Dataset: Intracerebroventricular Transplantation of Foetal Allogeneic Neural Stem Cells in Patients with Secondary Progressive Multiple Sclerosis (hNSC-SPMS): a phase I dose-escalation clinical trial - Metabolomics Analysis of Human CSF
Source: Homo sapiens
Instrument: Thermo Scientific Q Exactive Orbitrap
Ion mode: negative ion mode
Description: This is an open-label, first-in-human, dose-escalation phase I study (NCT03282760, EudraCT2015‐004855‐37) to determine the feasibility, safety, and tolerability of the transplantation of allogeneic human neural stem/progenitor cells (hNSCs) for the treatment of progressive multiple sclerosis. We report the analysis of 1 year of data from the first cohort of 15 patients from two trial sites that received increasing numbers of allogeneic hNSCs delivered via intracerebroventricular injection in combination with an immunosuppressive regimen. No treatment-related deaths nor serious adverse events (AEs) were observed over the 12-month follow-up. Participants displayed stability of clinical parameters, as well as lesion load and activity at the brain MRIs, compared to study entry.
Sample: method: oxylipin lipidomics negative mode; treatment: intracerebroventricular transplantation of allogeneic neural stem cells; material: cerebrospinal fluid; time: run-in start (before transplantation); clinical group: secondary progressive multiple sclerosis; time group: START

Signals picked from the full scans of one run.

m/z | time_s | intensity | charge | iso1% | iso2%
270.216 | 197 | 2.2e4 | - | - | -
222.683 | 197 | 2.0e4 | - | - | -
383.033 | 197 | 2.0e4 | - | - | -
407.069 | 197 | 3.1e5 | 1 | 24 | 12
385.024 | 197 | 2.2e5 | 1 | 20 | 13
320.033 | 197 | 2.1e5 | - | - | -
287.045 | 197 | 1.4e5 | - | - | -
375.025 | 197 | 1.1e5 | 1 | 26 | 22
357.015 | 197 | 1.1e5 | - | - | -
686.013 | 197 | 1.0e5 | 1 | 55 | 31
419.960 | 197 | 9.8e4 | - | - | -
301.006 | 197 | 9.7e4 | - | - | -
272.993 | 197 | 9.6e4 | - | - | -
418.962 | 197 | 7.4e4 | - | - | -
321.030 | 197 | 7.3e4 | - | - | -
454.981 | 197 | 7.3e4 | - | - | -
208.975 | 197 | 7.3e4 | - | - | -
227.986 | 197 | 7.1e4 | - | - | -
371.975 | 197 | 6.7e4 | - | - | -
434.991 | 197 | 6.7e4 | 1 | 45 | -
527.021 | 197 | 6.6e4 | 1 | 41 | -
245.997 | 197 | 6.4e4 | - | - | -
421.085 | 197 | 5.9e4 | - | - | -
359.022 | 197 | 5.6e4 | - | - | -
420.959 | 197 | 5.5e4 | - | - | -
461.960 | 197 | 5.3e4 | - | - | -
296.510 | 197 | 5.3e4 | - | - | -
228.983 | 197 | 5.2e4 | - | - | -
594.123 | 197 | 5.0e4 | - | - | -
561.975 | 197 | 4.8e4 | 1 | 40 | -
246.994 | 197 | 4.4e4 | - | - | -
317.627 | 197 | 4.4e4 | - | - | -
385.012 | 197 | 4.1e4 | - | - | -
397.003 | 197 | 4.1e4 | - | - | -
416.962 | 197 | 3.7e4 | - | - | -
446.995 | 197 | 3.7e4 | - | - | -
453.013 | 197 | 3.6e4 | - | - | -
521.083 | 197 | 3.6e4 | - | - | -
435.082 | 197 | 3.6e4 | - | - | -
364.931 | 197 | 3.5e4 | - | - | -
358.014 | 197 | 3.4e4 | - | - | -
405.053 | 197 | 3.3e4 | - | - | -
282.995 | 197 | 3.1e4 | - | - | -
431.032 | 197 | 3.0e4 | - | - | -
405.089 | 197 | 3.0e4 | - | - | -
355.029 | 197 | 3.0e4 | - | - | -
393.053 | 197 | 2.6e4 | - | - | -
507.031 | 197 | 2.5e4 | - | - | -
415.014 | 197 | 2.5e4 | - | - | -
391.073 | 197 | 2.5e4 | - | - | -
210.955 | 197 | 2.2e4 | - | - | -
487.948 | 197 | 2.1e4 | - | - | -
359.085 | 197 | 2.1e4 | - | - | -
212.129 | 197 | 2.1e4 | - | - | -
377.004 | 197 | 2.0e4 | - | - | -
227.165 | 197 | 1.0e5 | 1 | 18 | -
154.946 | 197 | 6.9e4 | - | - | -
240.064 | 197 | 5.7e4 | - | - | -
400.989 | 197 | 4.3e4 | - | - | -
215.004 | 197 | 2.7e4 | - | - | -
194.049 | 197 | 2.2e4 | - | - | -
173.030 | 199 | 2.0e4 | - | - | -
191.107 | 199 | 3.2e4 | - | - | -
204.940 | 199 | 2.4e4 | - | - | -
177.091 | 199 | 3.1e4 | - | - | -
127.039 | 199 | 2.8e4 | - | - | -
285.207 | 199 | 2.7e4 | - | - | -
316.075 | 201 | 2.8e4 | - | - | -
268.192 | 201 | 2.3e4 | - | - | -
324.218 | 202 | 5.1e4 | - | - | -
330.237 | 202 | 3.7e4 | - | - | -
329.234 | 203 | 2.0e5 | - | - | -
373.953 | 203 | 1.4e5 | - | - | -
118.926 | 203 | 1.1e5 | - | - | -
135.044 | 203 | 8.0e4 | - | - | -
150.008 | 203 | 2.6e5 | - | - | -
240.668 | 203 | 2.0e5 | - | - | -
357.014 | 203 | 1.7e5 | - | - | -
375.024 | 203 | 1.6e5 | - | - | -
608.036 | 203 | 1.0e5 | - | - | -
583.139 | 203 | 9.1e4 | - | - | -
484.999 | 204 | 2.8e5 | - | - | -
206.996 | 204 | 2.4e5 | - | - | -
225.757 | 204 | 1.9e5 | - | - | -
192.980 | 204 | 1.4e5 | - | - | -
411.238 | 204 | 1.3e5 | - | - | -
146.922 | 204 | 1.3e5 | - | - | -
384.950 | 204 | 1.2e5 | - | - | -
143.070 | 204 | 9.6e4 | - | - | -
173.081 | 204 | 9.2e4 | - | - | -
221.048 | 204 | 2.4e5 | - | - | -
224.676 | 204 | 1.9e5 | - | - | -
158.978 | 204 | 1.6e5 | - | - | -
382.949 | 204 | 1.3e5 | - | - | -
203.060 | 204 | 1.3e5 | - | - | -
600.026 | 204 | 1.2e5 | - | - | -
463.234 | 204 | 2.5e5 | - | - | -
351.034 | 204 | 2.3e5 | - | - | -
239.671 | 204 | 2.1e5 | - | - | -
277.033 | 204 | 1.6e5 | - | - | -
582.141 | 204 | 1.4e5 | - | - | -
150.988 | 204 | 1.4e5 | - | - | -
375.950 | 204 | 9.4e4 | - | - | -
275.037 | 205 | 3.0e5 | - | - | -
381.966 | 205 | 2.1e5 | - | - | -
129.054 | 205 | 1.5e5 | - | - | -
657.158 | 205 | 1.3e5 | - | - | -
729.179 | 205 | 1.2e5 | - | - | -
485.996 | 205 | 1.1e5 | - | - | -
342.982 | 205 | 1.2e5 | - | - | -
150.066 | 206 | 1.1e5 | - | - | -
779.365 | 206 | 9.1e4 | - | - | -
374.045 | 206 | 5.8e4 | - | - | -
581.141 | 206 | 2.7e5 | - | - | -
512.268 | 206 | 8.2e4 | - | - | -
164.894 | 206 | 5.6e4 | - | - | -
144.044 | 206 | 5.3e4 | - | - | -
498.093 | 206 | 8.0e4 | - | - | -
201.038 | 206 | 7.6e4 | - | - | -
730.179 | 206 | 7.6e4 | - | - | -
340.984 | 206 | 6.7e4 | - | - | -
155.081 | 206 | 6.6e4 | - | - | -
658.158 | 206 | 5.1e4 | - | - | -
356.030 | 206 | 4.8e4 | - | - | -
363.043 | 206 | 4.2e4 | - | - | -
130.050 | 206 | 3.2e4 | - | - | -
655.160 | 207 | 2.9e5 | 1 | 61 | -
465.110 | 207 | 9.1e4 | - | - | -
297.992 | 207 | 7.2e4 | - | - | -
127.086 | 207 | 5.2e4 | - | - | -
410.969 | 207 | 3.3e4 | - | - | -
126.055 | 207 | 9.0e4 | - | - | -
433.964 | 207 | 6.9e4 | - | - | -
248.960 | 207 | 5.5e4 | - | - | -
151.050 | 207 | 5.0e4 | - | - | -
159.978 | 207 | 4.7e4 | - | - | -
127.039 | 207 | 4.1e4 | - | - | -
166.923 | 207 | 3.7e4 | - | - | -
165.066 | 207 | 3.3e4 | - | - | -
382.003 | 207 | 7.6e4 | - | - | -
240.448 | 207 | 6.8e4 | - | - | -
551.148 | 207 | 6.1e4 | - | - | -
241.448 | 207 | 6.0e4 | - | - | -
192.928 | 207 | 6.0e4 | - | - | -
355.987 | 207 | 5.8e4 | - | - | -
430.006 | 207 | 5.7e4 | - | - | -
102.955 | 207 | 4.4e4 | - | - | -
134.864 | 207 | 3.9e4 | - | - | -
148.949 | 207 | 2.6e4 | - | - | -
150.055 | 207 | 2.3e4 | - | - | -
232.997 | 208 | 7.2e4 | - | - | -
112.039 | 208 | 5.3e4 | - | - | -
185.081 | 208 | 4.6e4 | - | - | -
138.055 | 208 | 3.9e4 | - | - | -
168.102 | 208 | 3.9e4 | - | - | -
299.186 | 208 | 2.9e4 | - | - | -
114.935 | 208 | 2.0e4 | - | - | -
114.933 | 208 | 7.3e4 | - | - | -
265.143 | 208 | 4.0e4 | - | - | -
186.928 | 208 | 2.0e4 | - | - | -
243.160 | 208 | 2.1e5 | - | - | -
279.908 | 208 | 5.1e4 | - | - | -
193.926 | 208 | 5.0e4 | - | - | -
149.071 | 208 | 4.8e4 | - | - | -
183.102 | 208 | 2.7e4 | - | - | -
179.070 | 208 | 2.7e4 | - | - | -
164.956 | 208 | 2.4e4 | - | - | -
179.082 | 208 | 2.2e4 | - | - | -
146.081 | 208 | 2.2e4 | - | - | -
494.110 | 209 | 7.1e4 | 1 | 51 | -
346.054 | 209 | 6.9e4 | - | - | -
147.920 | 209 | 6.5e4 | - | - | -
102.932 | 209 | 3.3e4 | - | - | -
192.981 | 209 | 2.5e4 | - | - | -
198.113 | 209 | 2.3e4 | - | - | -
207.113 | 209 | 2.1e4 | - | - | -
212.129 | 209 | 2.1e4 | - | - | -
164.926 | 209 | 1.0e5 | - | - | -
159.893 | 209 | 6.8e4 | - | - | -
286.969 | 209 | 3.3e4 | - | - | -
156.998 | 209 | 3.2e4 | - | - | -
285.942 | 209 | 2.0e4 | - | - | -
216.853 | 209 | 3.4e4 | - | - | -
261.942 | 209 | 3.2e4 | - | - | -
130.982 | 209 | 3.1e4 | - | - | -
163.087 | 209 | 2.8e4 | - | - | -
191.946 | 209 | 2.8e4 | - | - | -
195.113 | 209 | 2.7e4 | - | - | -
113.023 | 209 | 2.4e4 | - | - | -
173.030 | 209 | 2.1e4 | - | - | -
232.988 | 209 | 2.0e4 | - | - | -
149.936 | 210 | 6.3e4 | - | - | -
118.926 | 210 | 5.9e4 | - | - | -
128.034 | 210 | 5.5e4 | - | - | -
145.930 | 210 | 3.1e4 | - | - | -
148.051 | 210 | 3.0e4 | - | - | -
178.948 | 210 | 2.6e4 | - | - | -
197.093 | 210 | 2.5e4 | - | - | -
174.001 | 210 | 2.4e4 | - | - | -
183.138 | 210 | 2.4e4 | - | - | -
160.892 | 210 | 8.3e4 | - | - | -
199.940 | 210 | 5.5e4 | - | - | -
159.102 | 210 | 4.7e4 | - | - | -
255.122 | 210 | 4.1e4 | - | - | -
146.938 | 210 | 4.1e4 | - | - | -
267.072 | 210 | 2.7e4 | - | - | -
187.133 | 210 | 1.3e5 | - | - | -
247.170 | 210 | 8.1e4 | - | - | -
223.118 | 210 | 4.1e4 | - | - | -
216.124 | 210 | 4.0e4 | - | - | -
164.082 | 210 | 3.7e4 | - | - | -
124.050 | 210 | 3.1e4 | - | - | -
285.127 | 210 | 2.8e4 | - | - | -
206.972 | 210 | 2.2e4 | - | - | -
154.098 | 210 | 2.2e4 | - | - | -
659.157 | 210 | 2.0e4 | - | - | -
270.207 | 211 | 1.2e5 | - | - | -
375.042 | 211 | 3.4e4 | - | - | -
150.055 | 211 | 2.8e4 | - | - | -
647.129 | 211 | 2.4e4 | - | - | -
267.929 | 211 | 2.2e4 | - | - | -
445.296 | 211 | 5.5e4 | - | - | -
121.039 | 211 | 5.0e4 | - | - | -
443.280 | 211 | 4.9e4 | - | - | -
215.128 | 211 | 4.2e4 | - | - | -
152.977 | 211 | 3.5e4 | - | - | -
224.676 | 211 | 2.4e4 | - | - | -
128.071 | 211 | 2.0e4 | - | - | -
289.937 | 212 | 1.4e5 | - | - | -
571.111 | 212 | 6.4e4 | - | - | -
500.090 | 212 | 4.3e4 | - | - | -
645.131 | 212 | 3.4e4 | - | - | -
745.139 | 212 | 2.7e4 | - | - | -
222.683 | 212 | 2.3e5 | - | - | -
224.166 | 212 | 6.4e4 | - | - | -
123.901 | 212 | 3.5e4 | - | - | -
227.128 | 212 | 4.8e4 | - | - | -
255.160 | 213 | 7.7e4 | - | - | -
136.893 | 213 | 3.0e4 | - | - | -
357.924 | 213 | 2.1e4 | - | - | -
608.344 | 213 | 2.4e4 | - | - | -
207.931 | 213 | 2.0e4 | - | - | -
303.989 | 213 | 1.1e5 | - | - | -
375.025 | 213 | 8.2e4 | 1 | 32 | 26
235.944 | 213 | 3.8e4 | - | - | -
235.926 | 213 | 3.7e4 | - | - | -
161.961 | 213 | 2.7e4 | - | - | -
209.118 | 213 | 2.0e4 | - | - | -
132.922 | 214 | 3.0e4 | - | - | -
103.919 | 214 | 2.6e4 | - | - | -
201.940 | 214 | 2.3e4 | - | - | -
200.858 | 214 | 2.0e4 | - | - | -
431.265 | 214 | 3.1e4 | - | - | -
459.203 | 214 | 1.2e5 | 1 | 32 | -
118.926 | 214 | 5.0e4 | - | - | -
191.107 | 214 | 4.5e4 | - | - | -
211.133 | 214 | 4.4e4 | - | - | -
171.019 | 214 | 3.1e4 | - | - | -
339.919 | 214 | 2.4e4 | - | - | -
142.050 | 214 | 2.1e4 | - | - | -
301.202 | 214 | 2.1e4 | - | - | -
515.122 | 215 | 1.0e5 | 1 | 23 | -
180.972 | 215 | 6.9e4 | - | - | -
245.947 | 215 | 3.0e4 | - | - | -
309.170 | 215 | 2.6e4 | - | - | -
505.093 | 215 | 2.5e4 | - | - | -
337.166 | 215 | 2.0e4 | - | - | -
227.004 | 215 | 3.1e5 | - | - | -
195.138 | 215 | 1.2e5 | - | - | -
167.143 | 215 | 2.5e4 | - | - | -
222.679 | 215 | 1.8e5 | - | - | -
351.034 | 215 | 1.6e5 | 1 | 25 | 44
249.978 | 215 | 1.4e5 | - | - | -
238.672 | 215 | 8.6e4 | - | - | -
229.180 | 215 | 4.7e4 | - | - | -
292.995 | 215 | 3.8e4 | - | - | -
405.090 | 215 | 2.8e4 | - | - | -
407.244 | 215 | 2.3e4 | - | - | -
182.118 | 215 | 2.3e4 | - | - | -
213.076 | 215 | 2.0e4 | - | - | -
315.058 | 216 | 1.0e5 | - | - | -
158.892 | 216 | 4.7e4 | - | - | -
361.064 | 216 | 4.1e4 | - | - | -
209.154 | 216 | 3.2e4 | - | - | -
267.161 | 216 | 3.1e4 | - | - | -
136.893 | 216 | 2.7e4 | - | - | -
316.057 | 216 | 2.4e4 | - | - | -
223.120 | 216 | 2.2e4 | - | - | -
223.379 | 216 | 8.9e4 | - | - | -
243.018 | 216 | 3.2e4 | - | - | -
111.007 | 216 | 2.5e4 | - | - | -
123.055 | 217 | 7.4e4 | - | - | -
239.903 | 217 | 2.4e4 | - | - | -
601.323 | 217 | 6.7e4 | 1 | 33 | -
325.250 | 217 | 5.6e4 | - | - | -
221.082 | 217 | 2.3e5 | 1 | 13 | -
178.098 | 217 | 5.4e4 | - | - | -
289.069 | 217 | 3.4e4 | - | - | -
597.365 | 217 | 2.1e4 | - | - | -
391.286 | 218 | 6.7e4 | - | - | -
481.272 | 218 | 3.3e4 | - | - | -
533.239 | 218 | 2.3e4 | - | - | -
513.283 | 218 | 7.3e4 | - | - | -
223.133 | 218 | 4.1e4 | - | - | -
419.051 | 218 | 3.4e4 | - | - | -
183.077 | 218 | 2.4e4 | - | - | -
427.032 | 218 | 2.2e4 | - | - | -
372.239 | 218 | 2.8e4 | - | - | -
102.932 | 218 | 2.0e4 | - | - | -
449.150 | 219 | 6.2e4 | - | - | -
167.019 | 219 | 1.4e5 | - | - | -
151.005 | 219 | 1.2e5 | - | - | -
287.062 | 219 | 4.2e4 | - | - | -
533.039 | 219 | 2.5e4 | - | - | -
342.982 | 219 | 2.0e4 | - | - | -
286.065 | 219 | 6.1e4 | - | - | -
225.113 | 219 | 5.8e4 | - | - | -
505.208 | 219 | 4.2e4 | - | - | -
251.129 | 219 | 2.9e4 | - | - | -
253.955 | 219 | 2.1e4 | - | - | -
239.128 | 220 | 2.3e5 | 1 | 15 | -
583.256 | 220 | 9.2e4 | 1 | 36 | -
307.117 | 220 | 5.3e4 | - | - | -
581.240 | 220 | 4.5e4 | - | - | -
204.940 | 220 | 3.5e4 | - | - | -
339.181 | 220 | 3.0e4 | - | - | -
214.153 | 220 | 2.0e4 | - | - | -
199.133 | 221 | 8.5e4 | - | - | -
269.131 | 221 | 4.6e4 | 1 | 23 | -
451.022 | 222 | 3.8e4 | - | - | -
329.197 | 222 | 2.1e4 | - | - | -
448.307 | 222 | 1.5e5 | 1 | 27 | -
501.204 | 223 | 4.8e4 | - | - | -
477.322 | 223 | 2.4e4 | - | - | -
567.318 | 223 | 2.3e4 | - | - | -
202.939 | 223 | 2.3e4 | - | - | -
160.973 | 223 | 3.0e4 | - | - | -
397.221 | 223 | 2.1e4 | - | - | -
329.233 | 224 | 2.0e5 | 1 | 19 | -
309.171 | 224 | 1.0e5 | 1 | 25 | -
315.137 | 224 | 5.8e4 | - | - | -
116.920 | 224 | 4.3e4 | - | - | -
201.113 | 224 | 3.8e4 | - | - | -
213.113 | 224 | 3.1e4 | - | - | -
249.153 | 224 | 2.5e4 | - | - | -
301.023 | 224 | 2.8e5 | - | - | -
255.233 | 224 | 1.9e5 | 1 | 21 | -
503.229 | 224 | 1.3e5 | 1 | 32 | -
227.165 | 224 | 1.3e5 | 1 | 19 | -
241.002 | 224 | 1.2e5 | - | - | -
301.006 | 224 | 8.7e4 | - | - | -
259.013 | 224 | 7.5e4 | - | - | -
421.084 | 224 | 6.2e4 | - | - | -
345.228 | 224 | 5.7e4 | - | - | -
283.264 | 224 | 5.1e4 | - | - | -
302.022 | 224 | 5.0e4 | - | - | -
669.438 | 224 | 4.3e4 | - | - | -
517.244 | 224 | 3.7e4 | - | - | -
554.125 | 224 | 3.1e4 | - | - | -
559.088 | 224 | 3.1e4 | - | - | -
157.050 | 224 | 2.9e4 | - | - | -
223.170 | 224 | 2.6e4 | - | - | -
327.218 | 224 | 2.5e4 | - | - | -
318.037 | 224 | 2.4e4 | - | - | -
241.217 | 224 | 2.3e4 | - | - | -
315.022 | 224 | 2.1e4 | - | - | -
375.025 | 224 | 2.5e5 | 1 | 28 | -
357.014 | 224 | 2.2e5 | 1 | 29 | 17
367.029 | 224 | 1.9e5 | 1 | 23 | 38
283.111 | 224 | 1.7e5 | 1 | 21 | -
315.058 | 224 | 1.4e5 | - | - | -
558.119 | 224 | 1.3e5 | 1 | 38 | -
282.995 | 224 | 8.9e4 | - | - | -
323.221 | 224 | 5.5e4 | - | - | -
243.018 | 224 | 5.5e4 | - | - | -
573.365 | 224 | 5.5e4 | 1 | 48 | -
455.247 | 224 | 5.0e4 | - | - | -
405.089 | 224 | 4.6e4 | - | - | -
284.974 | 224 | 4.4e4 | - | - | -
208.975 | 224 | 4.2e4 | - | - | -
311.063 | 224 | 3.2e4 | - | - | -
316.057 | 224 | 2.9e4 | - | - | -
171.065 | 224 | 2.9e4 | - | - | -
553.146 | 224 | 2.0e4 | - | - | -
236.105 | 225 | 2.2e5 | 1 | 12 | -
221.154 | 225 | 1.8e5 | 1 | 13 | -
361.163 | 225 | 1.3e5 | 1 | 25 | -
351.035 | 225 | 9.5e4 | - | - | -
411.158 | 225 | 5.6e4 | 1 | 25 | 37
220.146 | 225 | 4.2e4 | - | - | -
361.063 | 225 | 3.9e4 | - | - | -
353.031 | 225 | 3.9e4 | - | - | -
309.084 | 225 | 3.7e4 | - | - | -
279.128 | 225 | 3.3e4 | - | - | -
144.065 | 225 | 2.9e4 | - | - | -
626.107 | 225 | 2.9e4 | - | - | -
401.255 | 225 | 2.6e4 | - | - | -
317.055 | 225 | 2.3e4 | - | - | -
552.149 | 225 | 2.2e4 | - | - | -
243.124 | 225 | 2.1e4 | - | - | -
